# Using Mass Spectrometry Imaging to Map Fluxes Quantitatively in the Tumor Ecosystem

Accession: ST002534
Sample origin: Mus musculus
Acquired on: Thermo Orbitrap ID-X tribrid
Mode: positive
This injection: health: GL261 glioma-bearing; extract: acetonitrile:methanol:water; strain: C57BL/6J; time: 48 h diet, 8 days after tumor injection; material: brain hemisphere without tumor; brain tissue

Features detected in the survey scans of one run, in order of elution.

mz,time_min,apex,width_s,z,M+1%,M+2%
762.593,4.01,3.2e4,11,-,-,-
207.127,4.01,2.7e4,15,-,-,-
616.174,4.01,2.7e4,11,-,-,-
106.053,4.01,2.7e4,13,-,-,-
732.609,4.01,2.7e4,16,-,-,-
145.049,4.01,2.6e4,6,-,-,-
147.056,4.01,2.6e4,6,-,-,-
144.980,4.01,2.5e4,9,-,-,-
138.091,4.01,2.5e4,15,-,-,-
203.085,4.01,2.5e4,45,-,-,-
119.035,4.04,4.1e4,9,-,-,-
110.034,4.04,2.6e4,9,-,-,-
118.078,4.04,9.7e3,9,-,-,-
194.084,4.07,5.8e4,29,-,-,-
205.120,4.07,5.5e4,14,-,-,-
144.102,4.07,4.1e4,14,-,-,-
145.049,4.07,3.3e4,7,-,-,-
118.082,4.07,3.2e4,14,-,-,-
118.080,4.07,2.0e4,13,-,-,-
118.075,4.07,1.3e4,9,-,-,-
176.139,4.07,7.9e3,15,-,-,-
277.115,4.10,4.3e4,14,-,-,-
294.080,4.10,2.3e4,18,-,-,-
295.083,4.10,2.0e4,20,-,-,-
562.161,4.10,1.9e4,18,-,-,-
207.130,4.10,1.7e4,16,-,-,-
293.076,4.10,1.7e4,20,-,-,-
186.112,4.10,1.5e4,14,-,-,-
155.010,4.10,1.3e4,16,-,-,-
82.048,4.10,1.2e4,18,-,-,-
100.076,4.10,1.1e4,20,-,-,-
551.216,4.13,2.2e4,7,-,-,-
116.143,4.13,2.0e4,30,-,-,-
307.044,4.13,1.7e4,20,-,-,-
137.037,4.13,1.6e4,9,-,-,-
480.175,4.13,1.4e4,11,-,-,-
93.045,4.13,1.3e4,33,-,-,-
137.035,4.13,1.3e4,9,-,-,-
137.032,4.13,9.6e3,12,-,-,-
95.060,4.13,9.2e3,23,-,-,-
372.151,4.13,9.0e3,16,-,-,-
222.149,4.13,8.1e3,12,-,-,-
549.209,4.16,5.1e4,11,1,50,-
116.071,4.16,1.3e4,14,-,-,-
564.167,4.19,4.1e4,16,1,39,-
327.141,4.19,4.0e4,11,-,-,-
137.040,4.19,3.7e4,12,-,-,-
93.040,4.19,3.5e4,18,-,-,-
163.079,4.19,2.6e4,11,-,-,-
164.083,4.19,2.2e4,9,-,-,-
566.174,4.19,1.7e4,12,-,-,-
138.030,4.19,1.6e4,11,-,-,-
145.133,4.19,1.4e4,11,-,-,-
130.050,4.19,1.4e4,9,-,-,-
561.157,4.19,1.3e4,9,-,-,-
123.100,4.19,1.2e4,58,-,-,-
137.065,4.19,7.4e3,13,-,-,-
137.069,4.19,6.2e3,13,-,-,-
137.527,4.19,5.5e3,9,-,-,-
296.087,4.21,4.4e4,23,1,25,-
162.076,4.21,4.0e4,12,-,-,-
559.151,4.21,2.4e4,14,-,-,-
332.158,4.21,1.7e4,12,-,-,-
563.164,4.21,1.5e4,14,-,-,-
167.093,4.21,1.4e4,9,-,-,-
158.154,4.21,8.1e3,14,-,-,-
105.045,4.24,3.6e4,7,-,-,-
130.086,4.24,1.4e4,7,-,-,-
88.112,4.24,1.3e4,11,-,-,-
567.178,4.24,1.2e4,16,-,-,-
278.118,4.24,1.2e4,14,-,-,-
209.092,4.24,1.1e4,11,-,-,-
84.044,4.24,7.5e3,7,-,-,-
130.159,4.27,1.9e4,19,-,-,-
121.086,4.27,1.5e4,41,-,-,-
103.075,4.27,1.1e4,30,-,-,-
312.061,4.27,8.9e3,11,-,-,-
127.050,4.27,8.2e3,9,-,-,-
111.055,4.27,5.6e3,20,-,-,-
146.081,4.27,4.2e3,11,-,-,-
338.050,4.30,4.4e4,9,-,-,-
713.068,4.30,3.9e4,9,-,-,-
340.047,4.30,3.5e4,9,-,-,-
711.070,4.30,3.4e4,9,-,-,-
179.041,4.30,3.1e4,7,-,-,-
715.064,4.30,3.1e4,9,-,-,-
336.053,4.30,2.3e4,7,-,-,-
164.092,4.30,2.0e4,13,-,-,-
285.047,4.30,1.9e4,9,-,-,-
709.074,4.30,1.9e4,7,-,-,-
69.070,4.30,1.8e4,7,-,-,-
287.044,4.30,1.7e4,7,-,-,-
342.044,4.30,1.6e4,9,-,-,-
116.143,4.30,1.6e4,9,-,-,-
132.056,4.30,1.2e4,42,-,-,-
273.121,4.30,1.0e4,11,-,-,-
192.065,4.30,8.9e3,13,-,-,-
89.060,4.30,8.2e3,15,-,-,-
220.145,4.30,7.1e3,11,-,-,-
74.096,4.30,6.6e3,21,-,-,-
126.055,4.30,4.9e3,19,-,-,-
80.024,4.30,4.6e3,23,-,-,-
226.180,4.30,3.6e3,9,-,-,-
123.055,4.34,5.0e4,70,-,-,-
190.107,4.34,4.0e4,47,-,-,-
173.092,4.34,2.3e4,7,-,-,-
138.091,4.34,1.8e4,14,-,-,-
152.057,4.34,1.8e4,11,-,-,-
179.048,4.34,1.8e4,9,-,-,-
106.053,4.34,9.4e3,15,-,-,-
207.097,4.34,6.9e3,11,-,-,-
86.060,4.34,6.2e3,7,-,-,-
87.044,4.34,5.2e3,19,-,-,-
195.087,4.34,3.8e3,11,-,-,-
272.117,4.34,3.2e3,8,-,-,-
295.128,4.34,3.0e3,15,-,-,-
139.058,4.37,2.2e4,7,-,-,-
401.250,4.37,7.6e3,13,-,-,-
139.098,4.37,4.6e3,9,-,-,-
163.133,4.37,3.8e3,59,-,-,-
129.066,4.37,3.3e3,55,-,-,-
81.044,4.40,4.6e4,15,-,-,-
252.163,4.40,2.7e4,15,-,-,-
768.554,4.40,6.9e3,17,-,-,-
180.088,4.40,6.6e3,8,-,-,-
423.183,4.40,6.1e3,15,-,-,-
810.601,4.40,6.0e3,15,-,-,-
118.123,4.40,5.4e3,29,-,-,-
181.091,4.40,3.5e3,13,-,-,-
176.128,4.43,2.2e4,13,-,-,-
123.964,4.43,1.2e4,11,-,-,-
158.154,4.43,9.9e3,15,-,-,-
183.043,4.43,9.3e3,10,-,-,-
83.060,4.43,8.5e3,11,-,-,-
186.076,4.43,8.1e3,9,-,-,-
95.060,4.43,8.0e3,13,-,-,-
248.124,4.43,7.2e3,13,-,-,-
211.980,4.43,7.0e3,8,-,-,-
132.077,4.43,6.0e3,6,-,-,-
116.037,4.43,5.7e3,38,-,-,-
227.114,4.43,4.5e3,19,-,-,-
133.030,4.46,6.7e4,8,1,18,20
144.980,4.46,3.4e4,11,-,-,-
119.016,4.46,1.5e4,8,-,-,-
114.091,4.46,1.4e4,25,-,-,-
121.086,4.46,1.1e4,15,-,-,-
836.543,4.46,6.3e3,27,-,-,-
220.081,4.46,5.8e3,17,-,-,-
144.066,4.46,5.3e3,17,-,-,-
210.133,4.46,5.1e3,29,-,-,-
106.049,4.46,4.8e3,17,-,-,-
451.927,4.46,3.7e3,25,-,-,-
112.076,4.46,3.4e3,17,-,-,-
152.054,4.49,4.6e4,11,1,11,-
104.052,4.49,3.2e4,11,-,-,-
102.055,4.49,2.2e4,11,-,-,-
151.060,4.49,2.0e4,8,1,13,25
154.072,4.49,1.3e4,11,-,-,-
87.026,4.49,7.5e3,11,-,-,-
776.559,4.49,5.8e3,28,-,-,-
222.097,4.49,5.4e3,21,-,-,-
177.087,4.49,5.1e3,10,-,-,-
125.107,4.49,5.0e3,10,-,-,-
189.123,4.49,4.5e3,28,-,-,-
171.149,4.49,4.2e3,52,-,-,-
110.071,4.49,3.9e3,53,-,-,-
391.961,4.49,3.6e3,11,-,-,-
97.076,4.49,2.8e3,27,-,-,-
145.079,4.49,2.8e3,15,-,-,-
85.028,4.49,2.7e3,8,-,-,-
203.103,4.53,1.6e4,13,-,-,-
616.177,4.53,1.4e4,46,-,-,-
86.060,4.53,9.6e3,11,-,-,-
90.055,4.53,9.6e3,11,-,-,-
186.076,4.53,9.2e3,8,-,-,-
270.145,4.53,5.8e3,17,-,-,-
691.598,4.53,4.5e3,42,-,-,-
88.075,4.53,4.4e3,21,-,-,-
246.095,4.53,4.3e3,15,-,-,-
257.149,4.53,4.2e3,36,-,-,-
75.010,4.53,2.9e3,27,-,-,-
243.134,4.53,2.8e3,8,-,-,-
105.045,4.56,4.3e4,77,-,-,-
115.050,4.56,3.5e4,10,-,-,-
166.086,4.56,3.1e4,10,-,-,-
224.113,4.56,2.8e4,13,-,-,-
204.087,4.56,2.0e4,31,-,-,-
138.091,4.56,1.9e4,36,-,-,-
130.159,4.56,1.8e4,17,-,-,-
159.091,4.56,1.7e4,6,-,-,-
665.583,4.56,1.4e4,47,-,-,-
170.059,4.56,1.3e4,6,-,-,-
172.116,4.56,1.0e4,32,-,-,-
89.060,4.56,8.4e3,29,-,-,-
116.054,4.56,8.4e3,6,-,-,-
469.938,4.56,7.9e3,31,-,-,-
123.080,4.56,7.7e3,17,-,-,-
120.081,4.56,7.5e3,11,-,-,-
310.176,4.56,6.9e3,23,-,-,-
90.021,4.56,6.8e3,31,-,-,-
96.044,4.56,4.9e3,11,-,-,-
218.113,4.56,4.8e3,21,-,-,-
474.893,4.56,4.7e3,23,-,-,-
247.129,4.56,4.4e3,15,-,-,-
837.546,4.56,4.3e3,44,-,-,-
118.060,4.56,3.6e3,8,-,-,-
403.233,4.56,2.9e3,11,-,-,-
74.060,4.56,2.9e3,23,-,-,-
210.107,4.56,2.6e3,25,-,-,-
214.127,4.56,2.5e3,21,-,-,-
133.061,4.59,2.3e4,10,-,-,-
132.081,4.59,2.0e4,8,-,-,-
203.085,4.59,1.6e4,27,-,-,-
83.060,4.59,7.1e3,15,-,-,-
651.567,4.59,6.6e3,45,-,-,-
129.102,4.59,6.5e3,10,-,-,-
254.080,4.59,5.9e3,11,-,-,-
145.083,4.59,5.4e3,10,-,-,-
151.096,4.59,4.3e3,44,-,-,-
105.074,4.59,4.2e3,11,-,-,-
113.047,4.59,3.2e3,15,-,-,-
105.069,4.59,2.6e3,21,-,-,-
118.064,4.62,2.4e4,13,-,-,-
188.064,4.62,2.0e4,8,-,-,-
91.054,4.62,1.4e4,10,-,-,-
117.057,4.62,1.3e4,8,-,-,-
143.073,4.62,1.1e4,10,-,-,-
130.065,4.62,9.1e3,15,-,-,-
103.956,4.62,9.1e3,13,-,-,-
245.132,4.62,6.2e3,11,-,-,-
195.123,4.62,6.1e3,46,-,-,-
199.180,4.62,5.7e3,34,-,-,-
164.092,4.62,5.1e3,15,-,-,-
230.113,4.62,4.8e3,8,-,-,-
181.109,4.62,2.8e3,19,-,-,-
188.066,4.65,5.5e4,11,1,15,19
266.075,4.65,4.6e4,13,1,10,-
494.202,4.65,3.0e4,10,-,-,-
493.198,4.65,2.6e4,10,-,-,-
492.195,4.65,2.2e4,10,-,-,-
249.110,4.65,1.8e4,13,-,-,-
95.024,4.65,1.7e4,11,-,-,-
248.106,4.65,1.4e4,13,-,-,-
490.189,4.65,1.2e4,10,-,-,-
119.068,4.65,1.2e4,10,-,-,-
247.103,4.65,1.1e4,13,-,-,-
160.076,4.65,9.5e3,11,-,-,-
186.076,4.65,7.5e3,19,-,-,-
111.055,4.65,6.7e3,15,-,-,-
282.048,4.65,5.8e3,10,-,-,-
503.232,4.65,4.1e3,8,-,-,-
247.139,4.65,2.9e3,13,-,-,-
159.092,4.68,7.4e4,11,-,-,-
115.060,4.68,6.1e4,15,-,-,-
146.059,4.68,5.6e4,13,-,-,-
170.060,4.68,5.4e4,11,-,-,-
116.063,4.68,4.6e4,10,-,-,-
132.081,4.68,4.5e4,8,1,9,-
244.089,4.68,4.5e4,10,1,12,-
495.205,4.68,4.4e4,10,-,-,-
496.209,4.68,3.3e4,10,1,29,21
245.161,4.68,3.2e4,13,-,-,-
252.120,4.68,3.2e4,13,-,-,-
253.123,4.68,2.8e4,13,-,-,-
251.116,4.68,2.7e4,13,-,-,-
144.079,4.68,2.7e4,10,-,-,-
153.041,4.68,2.6e4,8,1,13,-
250.113,4.68,2.3e4,13,-,-,-
247.168,4.68,2.2e4,13,-,-,-
91.054,4.68,1.7e4,8,-,-,-
491.192,4.68,1.7e4,11,-,-,-
455.181,4.68,1.6e4,13,-,-,-
409.187,4.68,1.4e4,11,-,-,-
142.065,4.68,1.3e4,10,-,-,-
93.045,4.68,1.0e4,13,-,-,-
246.164,4.68,1.0e4,13,-,-,-
94.040,4.68,9.9e3,11,-,-,-
133.063,4.68,8.8e3,21,-,-,-
206.094,4.68,8.7e3,10,-,-,-
129.102,4.68,6.4e3,13,-,-,-
100.076,4.68,6.1e3,8,-,-,-
249.061,4.68,4.8e3,15,-,-,-
273.098,4.68,4.5e3,13,-,-,-
266.070,4.68,3.8e3,13,-,-,-
138.066,4.68,3.5e3,23,-,-,-
246.136,4.68,3.4e3,11,-,-,-
100.112,4.68,3.3e3,34,-,-,-
127.073,4.72,5.7e4,67,1,5,-
114.091,4.72,1.5e4,68,-,-,-
213.123,4.72,1.5e4,42,-,-,-
86.060,4.72,1.0e4,27,-,-,-
205.091,4.72,1.0e4,15,-,-,-
792.554,4.72,8.6e3,36,-,-,-
269.107,4.72,6.1e3,30,-,-,-
283.074,4.72,6.0e3,13,-,-,-
285.083,4.72,5.9e3,8,-,-,-
96.044,4.72,5.9e3,19,-,-,-
126.055,4.72,5.4e3,11,-,-,-
547.915,4.72,4.4e3,21,-,-,-
74.096,4.72,4.3e3,23,-,-,-
125.071,4.72,4.3e3,11,-,-,-
277.128,4.72,4.3e3,13,-,-,-
272.095,4.72,4.1e3,11,-,-,-
214.253,4.72,3.1e3,27,-,-,-
194.103,4.72,3.1e3,27,-,-,-
159.076,4.72,2.6e3,17,-,-,-
200.128,4.72,2.5e3,17,-,-,-
166.071,4.75,2.1e4,17,-,-,-
244.079,4.75,1.3e4,29,-,-,-
148.097,4.75,1.2e4,15,-,-,-
87.044,4.75,6.1e3,21,-,-,-
88.076,4.75,6.0e3,29,-,-,-
204.134,4.75,4.9e3,15,-,-,-
99.055,4.75,4.9e3,15,-,-,-
110.060,4.75,3.6e3,13,-,-,-
378.133,4.75,3.4e3,10,-,-,-
104.107,4.75,2.6e3,11,-,-,-
72.080,4.78,6.0e4,6,-,-,-
93.040,4.78,2.6e4,42,-,-,-
118.085,4.78,2.3e4,10,-,-,-
152.057,4.78,2.0e4,13,-,-,-
203.086,4.78,1.6e4,31,-,-,-
167.076,4.78,1.4e4,8,-,-,-
72.080,4.78,1.2e4,13,-,-,-
106.053,4.78,1.1e4,17,-,-,-
103.075,4.78,8.2e3,8,-,-,-
192.065,4.78,7.0e3,10,-,-,-
134.081,4.78,5.8e3,19,-,-,-
213.073,4.78,5.7e3,23,-,-,-
191.058,4.78,4.9e3,10,-,-,-
193.143,4.78,4.7e3,36,-,-,-
391.960,4.78,3.1e3,8,-,-,-
457.112,4.81,2.4e4,13,1,18,-
178.107,4.81,6.6e3,8,-,-,-
176.971,4.81,6.6e3,19,-,-,-
365.128,4.81,4.5e3,21,-,-,-
74.024,4.81,3.9e3,10,-,-,-
84.044,4.81,3.5e3,15,-,-,-
261.181,4.81,2.7e3,15,-,-,-
104.037,4.84,3.9e4,83,-,-,-
145.985,4.84,1.2e4,19,-,-,-
83.060,4.84,8.0e3,34,-,-,-
170.085,4.84,7.3e3,8,-,-,-
193.133,4.84,4.1e3,27,-,-,-
552.871,4.84,2.9e3,10,-,-,-
168.079,4.88,4.6e4,13,-,-,-
198.089,4.88,2.3e4,8,-,-,-
90.091,4.88,1.3e4,31,-,-,-
169.082,4.88,1.2e4,13,-,-,-
163.071,4.88,9.6e3,10,-,-,-
290.160,4.88,7.4e3,15,-,-,-
126.055,4.88,6.7e3,17,-,-,-
196.097,4.88,5.9e3,11,-,-,-
262.091,4.88,5.7e3,17,-,-,-
243.109,4.88,5.7e3,13,-,-,-
138.049,4.88,5.3e3,8,-,-,-
366.133,4.88,4.7e3,23,-,-,-
212.113,4.88,4.6e3,38,-,-,-
103.050,4.88,4.5e3,11,-,-,-
171.089,4.88,4.5e3,11,-,-,-
250.051,4.88,4.0e3,57,-,-,-
142.086,4.88,4.0e3,32,-,-,-
263.094,4.88,3.7e3,8,-,-,-
157.097,4.88,2.9e3,29,-,-,-
105.070,4.88,2.9e3,15,-,-,-
239.148,4.88,2.8e3,13,-,-,-
365.206,4.88,2.8e3,13,-,-,-
194.085,4.91,6.3e4,51,1,8,-
130.085,4.91,5.2e4,8,-,-,-
203.139,4.91,4.7e4,13,1,20,30
73.084,4.91,4.5e4,10,-,-,-
84.081,4.91,4.5e4,11,-,-,-
214.091,4.91,3.7e4,49,-,-,-
116.069,4.91,3.6e4,10,-,-,-
371.157,4.91,9.7e3,13,-,-,-
217.154,4.91,9.5e3,8,-,-,-
356.218,4.91,8.7e3,11,-,-,-
551.980,4.91,8.3e3,10,-,-,-
369.150,4.91,7.5e3,8,-,-,-
214.099,4.91,7.1e3,29,-,-,-
123.080,4.91,6.9e3,31,-,-,-
84.080,4.91,6.8e3,11,-,-,-
308.090,4.91,4.8e3,46,-,-,-
162.050,4.91,4.4e3,13,-,-,-
368.147,4.91,4.3e3,8,-,-,-
115.087,4.91,4.2e3,29,-,-,-
219.161,4.91,3.4e3,8,-,-,-
77.013,4.91,3.2e3,13,-,-,-
80.037,4.91,3.2e3,25,-,-,-
284.135,4.91,2.9e3,15,-,-,-
137.065,4.91,2.8e3,25,-,-,-
163.053,4.94,2.7e4,6,1,15,-
70.064,4.94,1.4e4,13,-,-,-
370.153,4.94,1.3e4,10,-,-,-
123.100,4.94,9.5e3,21,-,-,-
107.060,4.94,7.9e3,31,-,-,-
74.096,4.94,7.1e3,17,-,-,-
329.174,4.94,6.4e3,6,-,-,-
198.124,4.94,6.4e3,11,-,-,-
474.003,4.94,6.3e3,8,-,-,-
